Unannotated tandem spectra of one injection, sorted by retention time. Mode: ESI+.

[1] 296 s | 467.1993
```
279.0598 ... 50
280.0634 ... 6
293.0751 ... 17
297.0705 ... 50
298.0735 ... 4
311.0851 ... 25
337.1975 ... 100
338.2015 ... 16
355.2081 ... 57
356.2112 ... 13
```

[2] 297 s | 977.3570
```
489.1812 ... 16
511.1633 ... 100
512.1659 ... 15
```

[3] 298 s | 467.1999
```
279.0600 ... 64
280.0624 ... 8
293.0751 ... 15
297.0699 ... 56
298.0730 ... 6
311.0848 ... 17
337.1975 ... 100
338.1999 ... 19
355.2077 ... 56
356.2109 ... 12
```

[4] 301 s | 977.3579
```
489.1811 ... 14
511.1631 ... 100
512.1661 ... 15
```

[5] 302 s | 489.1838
```
287.0255 ... 2
301.0418 ... 4
319.0522 ... 7
333.0671 ... 2
349.1950 ... 3
377.1896 ... 37
378.1927 ... 7
395.2000 ... 24
396.2027 ... 4
489.1817 ... 100
```

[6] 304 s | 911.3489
```
445.1551 ... 15
489.1815 ... 100
490.1844 ... 12
```

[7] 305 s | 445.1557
```
287.0253 ... 7
299.1934 ... 3
301.0406 ... 10
305.1689 ... 5
319.0520 ... 38
333.1636 ... 35
334.1670 ... 5
351.1746 ... 69
352.1774 ... 10
443.2280 ... 3
445.1557 ... 100
```

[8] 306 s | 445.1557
```
285.1774 ... 4
287.0260 ... 6
301.0407 ... 7
305.1688 ... 6
319.0519 ... 34
333.1638 ... 38
334.1666 ... 5
351.1743 ... 75
352.1772 ... 10
445.1556 ... 100
```

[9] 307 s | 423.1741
```
279.0597 ... 27
297.0699 ... 62
298.0728 ... 5
311.1822 ... 100
312.1854 ... 11
```

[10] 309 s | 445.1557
```
285.1784 ... 4
287.0258 ... 6
301.0410 ... 8
305.1691 ... 5
319.0521 ... 36
320.0555 ... 3
333.1638 ... 34
334.1667 ... 4
351.1742 ... 67
352.1769 ... 10
445.1556 ... 100
```

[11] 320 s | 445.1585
```
287.0261 ... 8
301.0415 ... 6
305.1691 ... 7
319.0524 ... 39
320.0548 ... 3
333.1643 ... 35
334.1680 ... 6
351.1740 ... 78
352.1765 ... 13
376.2538 ... 5
445.1554 ... 100
```

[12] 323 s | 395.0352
```
258.0394 ... 12
260.0381 ... 5
265.0167 ... 100
266.0193 ... 11
267.0133 ... 33
275.0007 ... 33
276.0042 ... 7
276.9980 ... 10
290.0120 ... 5
292.0284 ... 8
361.0472 ... 4
376.2556 ... 6
395.0350 ... 9
```

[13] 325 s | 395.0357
```
258.0396 ... 16
265.0164 ... 100
266.0185 ... 14
267.0136 ... 24
275.0006 ... 38
276.0025 ... 7
276.9977 ... 12
292.0265 ... 10
350.0147 ... 5
395.0349 ... 8
```

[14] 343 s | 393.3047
```
253.0390 ... 5
268.2612 ... 26
290.0110 ... 14
290.2421 ... 47
291.2470 ... 9
335.2999 ... 100
336.3026 ... 13
347.9970 ... 4
390.2516 ... 5
393.3049 ... 38
```

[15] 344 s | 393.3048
```
268.2606 ... 23
269.2660 ... 5
290.0113 ... 13
290.2430 ... 38
291.2449 ... 6
292.0092 ... 4
335.2992 ... 100
336.3024 ... 17
390.2453 ... 11
393.3042 ... 52
```

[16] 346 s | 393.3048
```
228.7411 ... 4
264.9963 ... 4
265.0176 ... 4
268.2612 ... 24
269.2602 ... 5
277.0748 ... 5
290.0121 ... 10
290.2422 ... 58
291.2446 ... 9
292.0082 ... 7
309.1752 ... 4
335.3003 ... 100
336.3035 ... 19
337.2122 ... 5
355.1781 ... 4
390.2505 ... 12
393.3050 ... 57
```

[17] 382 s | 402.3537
```
283.2601 ... 100
284.2634 ... 10
402.3533 ... 10
```

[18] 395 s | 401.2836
```
283.2589 ... 1
296.2918 ... 19
297.2949 ... 3
401.2836 ... 100
```

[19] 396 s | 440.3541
```
283.1714 ... 100
284.1742 ... 8
309.9388 ... 5
357.2602 ... 5
423.3262 ... 12
437.3053 ... 4
```

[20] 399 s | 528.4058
```
247.0892 ... 5
283.1718 ... 16
284.1730 ... 4
297.2952 ... 5
327.1982 ... 16
368.2675 ... 6
371.2238 ... 100
372.2284 ... 12
373.2272 ... 7
401.2831 ... 5
511.3765 ... 27
512.3834 ... 8
525.2907 ... 7
528.4109 ... 6
```

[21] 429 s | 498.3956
```
283.1719 ... 100
284.1766 ... 11
311.1241 ... 15
323.2043 ... 7
341.2132 ... 14
481.3678 ... 12
```

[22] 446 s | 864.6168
```
265.1617 ... 2
309.1880 ... 4
310.1894 ... 2
345.2118 ... 2
353.2139 ... 7
397.2403 ... 4
441.2649 ... 3
485.2900 ... 2
529.3181 ... 2
547.3277 ... 2
591.3521 ... 21
592.3562 ... 3
593.3585 ... 2
631.3856 ... 6
632.3909 ... 2
649.3942 ... 4
650.3937 ... 2
689.4238 ... 2
847.5914 ... 6
848.5922 ... 2
860.5334 ... 2
864.6168 ... 100
```

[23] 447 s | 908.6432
```
265.1601 ... 4
300.0053 ... 2
309.1866 ... 8
345.2066 ... 5
346.2114 ... 2
353.2156 ... 4
354.2155 ... 2
397.2395 ... 5
429.0833 ... 2
441.2650 ... 4
500.0201 ... 2
617.3642 ... 2
625.2892 ... 2
635.3783 ... 21
636.3795 ... 6
637.3798 ... 3
675.4074 ... 10
676.4123 ... 4
693.4213 ... 6
733.4458 ... 2
891.6124 ... 7
908.6432 ... 100
```

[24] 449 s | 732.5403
```
265.1611 ... 9
309.1865 ... 9
353.2125 ... 7
371.2241 ... 7
415.2500 ... 8
441.2637 ... 9
459.2752 ... 87
460.2776 ... 16
499.3051 ... 20
500.3087 ... 5
517.3154 ... 19
518.3217 ... 6
557.3475 ... 9
715.5117 ... 12
732.5391 ... 100
```

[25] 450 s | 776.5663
```
265.1607 ... 7
309.1857 ... 11
345.2078 ... 3
353.2130 ... 6
397.2383 ... 4
415.2462 ... 3
441.2635 ... 3
459.2740 ... 6
485.2922 ... 4
503.3011 ... 62
504.3031 ... 12
505.3072 ... 3
543.3322 ... 14
544.3367 ... 4
561.3422 ... 13
562.3454 ... 2
601.3734 ... 4
602.3721 ... 4
759.5364 ... 6
760.5432 ... 4
776.5641 ... 100
```

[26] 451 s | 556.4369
```
265.1620 ... 7
283.1720 ... 100
284.1757 ... 21
323.2023 ... 14
324.2061 ... 4
341.2135 ... 32
342.2168 ... 8
381.2455 ... 7
399.2533 ... 7
539.4099 ... 8
556.4359 ... 12
```

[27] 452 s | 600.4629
```
283.1713 ... 9
309.1867 ... 8
327.1977 ... 100
328.2014 ... 18
367.2283 ... 16
368.2326 ... 4
385.2389 ... 27
386.2415 ... 5
425.2694 ... 7
443.2796 ... 4
583.4365 ... 8
600.4610 ... 22
```

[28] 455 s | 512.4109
```
279.1776 ... 45
297.1877 ... 100
297.2384 ... 15
298.1918 ... 24
305.0741 ... 9
327.1986 ... 17
328.2002 ... 14
337.2200 ... 18
341.2628 ... 16
343.2169 ... 7
345.2113 ... 8
355.1497 ... 19
355.2282 ... 33
356.1527 ... 9
377.1916 ... 9
469.3213 ... 8
495.3843 ... 33
508.2818 ... 7
508.3269 ... 21
508.5706 ... 7
509.3212 ... 10
512.4099 ... 19
```

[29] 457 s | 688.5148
```
257.2447 ... 22
265.1619 ... 16
297.2379 ... 6
301.2699 ... 51
302.2731 ... 10
309.1871 ... 15
353.2132 ... 12
355.1484 ... 60
356.1529 ... 16
357.1464 ... 6
397.2397 ... 8
415.2493 ... 18
459.2755 ... 8
503.3011 ... 22
504.3027 ... 7
583.4352 ... 7
671.4877 ... 68
672.4886 ... 29
673.4966 ... 6
684.4250 ... 8
685.4249 ... 8
688.5133 ... 100
```

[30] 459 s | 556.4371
```
257.2446 ... 16
258.2484 ... 5
265.1609 ... 12
283.1717 ... 41
284.1744 ... 12
297.2356 ... 8
301.2701 ... 42
302.2732 ... 11
309.1859 ... 7
327.1988 ... 13
328.2001 ... 8
341.2147 ... 13
353.2140 ... 5
355.1487 ... 42
371.2237 ... 64
372.2271 ... 16
451.3605 ... 6
495.3838 ... 9
539.4103 ... 100
540.4135 ... 26
541.4136 ... 8
556.4384 ... 17
```

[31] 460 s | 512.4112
```
257.2447 ... 18
283.1718 ... 20
297.1895 ... 7
297.2361 ... 6
298.1885 ... 4
301.2709 ... 31
302.2728 ... 10
309.1881 ... 5
327.1976 ... 100
328.2005 ... 17
341.2639 ... 6
355.1490 ... 21
356.1523 ... 5
363.3051 ... 6
371.1265 ... 5
401.6661 ... 8
407.3326 ... 7
451.3569 ... 5
495.3835 ... 85
496.3873 ... 27
510.4258 ... 6
512.4079 ... 10
```

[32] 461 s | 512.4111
```
257.2445 ... 14
283.1723 ... 13
284.1764 ... 7
297.1881 ... 9
297.2354 ... 7
301.2697 ... 29
302.2727 ... 7
309.1855 ... 7
327.1981 ... 76
328.2023 ... 17
355.1494 ... 38
356.1527 ... 10
451.3565 ... 16
493.2838 ... 12
495.3835 ... 100
496.3857 ... 22
497.3879 ... 7
508.3302 ... 10
509.2991 ... 11
510.3023 ... 7
510.4307 ... 6
512.4073 ... 6
```

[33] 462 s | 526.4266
```
271.2602 ... 13
283.1744 ... 12
297.2379 ... 5
315.2847 ... 16
327.1981 ... 100
328.2016 ... 15
329.2034 ... 5
341.2655 ... 4
355.1493 ... 67
356.1528 ... 9
371.1178 ... 5
422.3550 ... 4
465.3728 ... 7
509.3996 ... 69
510.4049 ... 17
523.3107 ... 4
526.4208 ... 7
```

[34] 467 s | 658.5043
```
265.1621 ... 21
271.2593 ... 40
283.1726 ... 7
309.1871 ... 11
315.2860 ... 50
316.2899 ... 20
327.1978 ... 14
353.2136 ... 11
355.1484 ... 25
371.2238 ... 11
415.2492 ... 13
425.2100 ... 13
443.3486 ... 9
445.3639 ... 17
446.3667 ... 8
459.2757 ... 60
460.2787 ... 19
553.4250 ... 8
641.4773 ... 100
642.4814 ... 50
643.4870 ... 7
658.5029 ... 98
```

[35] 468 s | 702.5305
```
265.1609 ... 17
271.2605 ... 15
283.1693 ... 5
297.2359 ... 8
309.1865 ... 16
315.2854 ... 27
327.1953 ... 7
353.2144 ... 10
355.1481 ... 9
371.2241 ... 6
399.1752 ... 9
425.2093 ... 28
426.2134 ... 5
429.2650 ... 8
503.2992 ... 44
504.3030 ... 13
669.3896 ... 8
685.5031 ... 77
686.5045 ... 33
687.5068 ... 7
700.4135 ... 6
702.5292 ... 100
```

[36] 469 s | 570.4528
```
265.1623 ... 5
271.2603 ... 20
272.2623 ... 5
283.1718 ... 12
297.2373 ... 5
309.1854 ... 11
315.2859 ... 33
316.2904 ... 11
327.1978 ... 14
328.2014 ... 7
355.1501 ... 7
371.2237 ... 100
372.2266 ... 21
399.1744 ... 45
400.1766 ... 14
465.3705 ... 5
509.3986 ... 10
553.4252 ... 78
554.4284 ... 42
555.4323 ... 8
570.4504 ... 23
```

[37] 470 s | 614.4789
```
265.1607 ... 13
271.2608 ... 26
283.1713 ... 14
297.2382 ... 8
309.1862 ... 11
315.2866 ... 31
316.2888 ... 9
327.1976 ... 15
341.2135 ... 7
353.2133 ... 8
355.1486 ... 8
371.2229 ... 19
397.2376 ... 9
399.1747 ... 30
400.1764 ... 10
415.2496 ... 62
416.2521 ... 17
553.4232 ... 8
597.4504 ... 100
598.4557 ... 32
599.4587 ... 7
614.4763 ... 38
```

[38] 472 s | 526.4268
```
271.2603 ... 12
283.1722 ... 18
284.1741 ... 8
315.2857 ... 17
316.2912 ... 7
327.1978 ... 100
328.2014 ... 22
355.1479 ... 8
355.2787 ... 5
356.1511 ... 5
399.1736 ... 23
400.1761 ... 8
421.3482 ... 8
465.3718 ... 6
509.3997 ... 63
510.4034 ... 18
526.4309 ... 4
```

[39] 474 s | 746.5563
```
265.1616 ... 6
271.2595 ... 4
283.1704 ... 3
297.2373 ... 4
309.1871 ... 7
315.2868 ... 7
353.2139 ... 6
371.2238 ... 5
397.2400 ... 5
399.1751 ... 7
415.2498 ... 37
416.2532 ... 6
455.2809 ... 11
456.2847 ... 3
473.2897 ... 11
513.3210 ... 6
531.3320 ... 4
547.3264 ... 7
548.3271 ... 3
729.5298 ... 14
730.5311 ... 5
746.5556 ... 100
```

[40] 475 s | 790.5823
```
265.1607 ... 5
309.1863 ... 6
315.2857 ... 4
353.2127 ... 5
371.2233 ... 2
397.2372 ... 3
399.1744 ... 9
415.1484 ... 2
415.2489 ... 4
441.2639 ... 4
459.2752 ... 28
460.2778 ... 5
499.3061 ... 6
517.3166 ... 8
518.3190 ... 3
557.3479 ... 5
575.3594 ... 2
591.3509 ... 6
615.3854 ... 4
773.5525 ... 11
774.5597 ... 5
790.5816 ... 100
```

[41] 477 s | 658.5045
```
265.1603 ... 11
271.2599 ... 8
283.1721 ... 9
309.1877 ... 11
315.2850 ... 14
327.1979 ... 100
328.2015 ... 16
367.2286 ... 25
368.2322 ... 7
385.2393 ... 34
386.2415 ... 7
399.1751 ... 10
425.2697 ... 11
426.2733 ... 5
443.2812 ... 12
444.2844 ... 5
459.2755 ... 35
460.2802 ... 6
483.3114 ... 5
641.4767 ... 27
642.4807 ... 14
658.5034 ... 83
```

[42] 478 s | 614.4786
```
257.2434 ... 6
265.1610 ... 10
271.2605 ... 10
283.1719 ... 100
284.1758 ... 15
315.2861 ... 13
323.2029 ... 19
327.1959 ... 5
341.2137 ... 44
342.2171 ... 12
371.2249 ... 7
381.2453 ... 16
382.2486 ... 5
399.1747 ... 11
399.2550 ... 17
415.2494 ... 44
416.2534 ... 10
439.2845 ... 12
443.2005 ... 19
597.4506 ... 37
598.4535 ... 15
614.4783 ... 47
```

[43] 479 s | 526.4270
```
253.1617 ... 17
257.2439 ... 6
265.1620 ... 5
271.2589 ... 12
283.1721 ... 18
293.1931 ... 18
294.1964 ... 5
311.2032 ... 35
315.2863 ... 12
316.2882 ... 7
327.1981 ... 100
328.2013 ... 21
351.2338 ... 10
369.2442 ... 7
399.1736 ... 8
443.1997 ... 61
444.2025 ... 10
509.4004 ... 54
510.4030 ... 18
523.2383 ... 18
524.2411 ... 14
526.4247 ... 10
```

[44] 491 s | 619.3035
```
487.2229 ... 1
531.2509 ... 2
617.4111 ... 1
619.3038 ... 100
```

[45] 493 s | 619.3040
```
499.3501 ... 1
531.2489 ... 1
532.2530 ... 1
539.9951 ... 1
615.3923 ... 1
617.3909 ... 1
619.3039 ... 100
```

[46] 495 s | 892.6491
```
267.1764 ... 1
309.1888 ... 2
315.2850 ... 6
353.2130 ... 2
459.2750 ... 2
485.2896 ... 3
499.3058 ... 1
503.3012 ... 13
504.3051 ... 3
531.2521 ... 2
543.3301 ... 3
544.3348 ... 2
561.3445 ... 3
575.2738 ... 2
601.3742 ... 5
619.3046 ... 1
619.3817 ... 3
659.4143 ... 4
751.3820 ... 2
797.4933 ... 1
875.6381 ... 1
892.6483 ... 100
```

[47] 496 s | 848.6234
```
309.1870 ... 3
315.2861 ... 6
316.2885 ... 2
353.2113 ... 2
371.2218 ... 2
397.2414 ... 2
415.2505 ... 3
441.2647 ... 2
459.2749 ... 19
460.2787 ... 4
499.3050 ... 9
500.3075 ... 3
517.3161 ... 8
518.3195 ... 2
557.3472 ... 8
575.3561 ... 4
575.4954 ... 3
615.3890 ... 3
619.2963 ... 2
831.5962 ... 3
832.5931 ... 3
848.6237 ... 100
```

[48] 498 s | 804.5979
```
257.2444 ... 2
309.1874 ... 5
315.2865 ... 7
323.2001 ... 2
353.2150 ... 3
371.2241 ... 4
397.2390 ... 5
399.1731 ... 2
415.2494 ... 22
416.2528 ... 5
455.2806 ... 10
456.2806 ... 3
473.2897 ... 11
474.2945 ... 3
513.3231 ... 7
514.3245 ... 3
531.3340 ... 3
571.3651 ... 3
663.3291 ... 2
709.4393 ... 2
787.5707 ... 3
804.5974 ... 100
```

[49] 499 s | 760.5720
```
265.1647 ... 3
283.1730 ... 4
309.1870 ... 4
315.2867 ... 12
316.2888 ... 3
327.1978 ... 5
353.2120 ... 6
367.2296 ... 2
371.2236 ... 40
372.2266 ... 5
411.2543 ... 14
429.2649 ... 15
430.2675 ... 3
469.2957 ... 12
470.2991 ... 4
487.3062 ... 8
488.3105 ... 3
527.3372 ... 6
575.4972 ... 3
743.5456 ... 5
758.5594 ... 3
760.5714 ... 100
```

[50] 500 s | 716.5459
```
257.2450 ... 5
283.1728 ... 5
309.1881 ... 7
315.2862 ... 14
316.2893 ... 5
323.2046 ... 4
327.1980 ... 46
328.2004 ... 10
367.2292 ... 15
368.2340 ... 5
385.2404 ... 22
386.2423 ... 4
425.2690 ... 14
426.2750 ... 3
443.2808 ... 10
467.1988 ... 4
483.3118 ... 7
501.3230 ... 6
503.2953 ... 3
699.5168 ... 6
700.5204 ... 4
716.5449 ... 100
```

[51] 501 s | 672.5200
```
257.2424 ... 7
265.1610 ... 9
283.1720 ... 79
284.1758 ... 16
315.2868 ... 23
316.2894 ... 6
323.2033 ... 31
341.2143 ... 37
342.2176 ... 11
381.2455 ... 24
399.2541 ... 35
400.2582 ... 5
439.2851 ... 18
440.2896 ... 6
457.2955 ... 13
467.2013 ... 15
497.3309 ... 4
535.4680 ... 32
536.4720 ... 5
655.4920 ... 6
656.4941 ... 6
672.5190 ... 100
```

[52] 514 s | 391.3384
```
388.3864 ... 5
389.2046 ... 10
389.2463 ... 100
```

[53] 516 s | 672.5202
```
265.1611 ... 15
285.2757 ... 62
286.2779 ... 17
309.1876 ... 13
327.1975 ... 10
329.3026 ... 37
330.3050 ... 28
339.1536 ... 27
353.2147 ... 12
357.1411 ... 13
371.2258 ... 8
373.3271 ... 8
415.2516 ... 12
459.2757 ... 44
460.2772 ... 11
535.4650 ... 92
536.4707 ... 17
655.4916 ... 100
656.4960 ... 45
657.4941 ... 8
669.4075 ... 34
672.5197 ... 87
```

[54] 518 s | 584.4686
```
265.1609 ... 8
283.1714 ... 18
285.2753 ... 51
286.2803 ... 14
309.1861 ... 7
327.1971 ... 15
329.3022 ... 33
330.3047 ... 13
339.1546 ... 14
353.2127 ... 6
357.1443 ... 7
371.2249 ... 68
372.2269 ... 17
479.3899 ... 6
523.4141 ... 7
567.4411 ... 100
568.4445 ... 28
569.4458 ... 6
581.3196 ... 7
581.3561 ... 11
582.3597 ... 12
584.4678 ... 22
```

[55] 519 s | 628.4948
```
265.1622 ... 11
283.1702 ... 11
285.2749 ... 64
286.2799 ... 19
309.1866 ... 17
310.1888 ... 9
327.1985 ... 12
329.3014 ... 49
330.3063 ... 18
339.1554 ... 15
357.1434 ... 15
371.2248 ... 8
415.2495 ... 67
416.2503 ... 20
442.9930 ... 8
567.4430 ... 13
611.4662 ... 100
612.4698 ... 37
613.4673 ... 10
625.3862 ... 22
626.3884 ... 11
628.4963 ... 49
```

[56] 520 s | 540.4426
```
265.1614 ... 7
283.1727 ... 11
284.1740 ... 8
285.2743 ... 34
286.2773 ... 9
309.1860 ... 6
327.1971 ... 100
328.2017 ... 15
329.3026 ... 22
330.3062 ... 9
339.1541 ... 35
340.1585 ... 5
369.2914 ... 5
377.1855 ... 6
435.3628 ... 6
523.4140 ... 76
524.4175 ... 25
536.6047 ... 28
537.3343 ... 11
537.6101 ... 14
538.4915 ... 7
540.4404 ... 9
```

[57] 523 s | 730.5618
```
257.2444 ... 8
267.1660 ... 5
283.1722 ... 22
284.1740 ... 4
309.2739 ... 4
315.2861 ... 19
316.2892 ... 6
323.2043 ... 7
339.1532 ... 4
341.2122 ... 12
369.2943 ... 5
381.2448 ... 11
382.2466 ... 4
399.2562 ... 9
431.7828 ... 3
439.2854 ... 5
457.2952 ... 7
497.3256 ... 4
713.5316 ... 6
714.5371 ... 3
727.4529 ... 5
730.5608 ... 100
```

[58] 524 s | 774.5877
```
257.2463 ... 5
267.1644 ... 4
283.1726 ... 5
309.2737 ... 8
315.2863 ... 19
316.2904 ... 8
327.1985 ... 24
362.9232 ... 4
367.2301 ... 13
369.2946 ... 7
373.3254 ... 5
385.2401 ... 16
386.2418 ... 5
425.2672 ... 10
426.2701 ... 6
443.2809 ... 12
481.9944 ... 4
483.3087 ... 9
541.3505 ... 7
718.9671 ... 5
771.4791 ... 6
774.5872 ... 100
```

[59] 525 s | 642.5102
```
253.1619 ... 8
293.1918 ... 28
294.1924 ... 7
309.2763 ... 8
311.2040 ... 30
311.2921 ... 10
315.2858 ... 26
316.2901 ... 12
325.2693 ... 7
339.1544 ... 11
351.2348 ... 24
369.2423 ... 17
373.3295 ... 8
409.2761 ... 11
427.2828 ... 7
503.2903 ... 8
523.3303 ... 11
625.4846 ... 17
626.4854 ... 11
639.4002 ... 33
640.4088 ... 10
642.5073 ... 100
```

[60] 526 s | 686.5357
```
257.2440 ... 20
279.1760 ... 25
297.1871 ... 39
309.2740 ... 9
315.2863 ... 26
316.2889 ... 8
337.2203 ... 10
339.1539 ... 14
342.2143 ... 9
355.2297 ... 18
356.2324 ... 8
395.2603 ... 9
413.2727 ... 11
447.2866 ... 8
453.2990 ... 8
493.3199 ... 8
615.4149 ... 12
669.5124 ... 10
670.5085 ... 12
683.4246 ... 23
684.4342 ... 9
686.5327 ... 100
```

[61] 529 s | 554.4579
```
257.2421 ... 12
279.0142 ... 12
281.1940 ... 28
283.2586 ... 13
315.2850 ... 35
327.1962 ... 16
331.1739 ... 15
339.1540 ... 24
355.0646 ... 16
355.9078 ... 12
375.1937 ... 14
457.3221 ... 29
458.3268 ... 15
471.3398 ... 44
493.3212 ... 80
494.3209 ... 23
528.0924 ... 13
537.4278 ... 16
550.6192 ... 52
551.3478 ... 100
551.6270 ... 31
552.3521 ... 32
```

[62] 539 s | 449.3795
```
304.1130 ... 5
329.3187 ... 6
331.2960 ... 5
337.2777 ... 5
343.3388 ... 7
383.1798 ... 84
383.2661 ... 5
385.1705 ... 5
411.3571 ... 6
413.3307 ... 6
431.3457 ... 10
445.3046 ... 8
446.2504 ... 9
446.3105 ... 6
446.8878 ... 8
447.2462 ... 6
447.2871 ... 100
447.3443 ... 10
447.3769 ... 6
```

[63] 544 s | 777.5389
```
243.1491 ... 38
254.1394 ... 40
265.1615 ... 53
269.2802 ... 23
276.1529 ... 26
289.1598 ... 22
300.2256 ... 48
300.7274 ... 22
309.1876 ... 36
311.2464 ... 17
313.3070 ... 100
314.3103 ... 22
322.2380 ... 63
322.7406 ... 27
333.1853 ... 38
344.2518 ... 36
353.2135 ... 30
357.3317 ... 76
377.2096 ... 76
421.2371 ... 47
772.0029 ... 20
777.5407 ... 29
```

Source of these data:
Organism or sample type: Streptomyces sp. S29 and Botrytis cinerea
Mass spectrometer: Bruker maXis II
Preparation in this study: Sec-butanol extracts of ISP2 cultures, desferrioxamine-rich fractions, LC-MS on a Bruker maXis II.
Study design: Streptomyces sp. S29 from the Atacama Desert was grown alone and in co-culture with Aspergillus niger or Botrytis cinerea. Siderophore (desferrioxamine) rich sec-butanol fractions were compared to see how co-culture changes the metabolites.
Medium: ISP2
Treatment: co-culture with Botrytis cinerea
Title: Lupine rhizosphere culture collection - Streptomyces sp. S29 coculture dataset
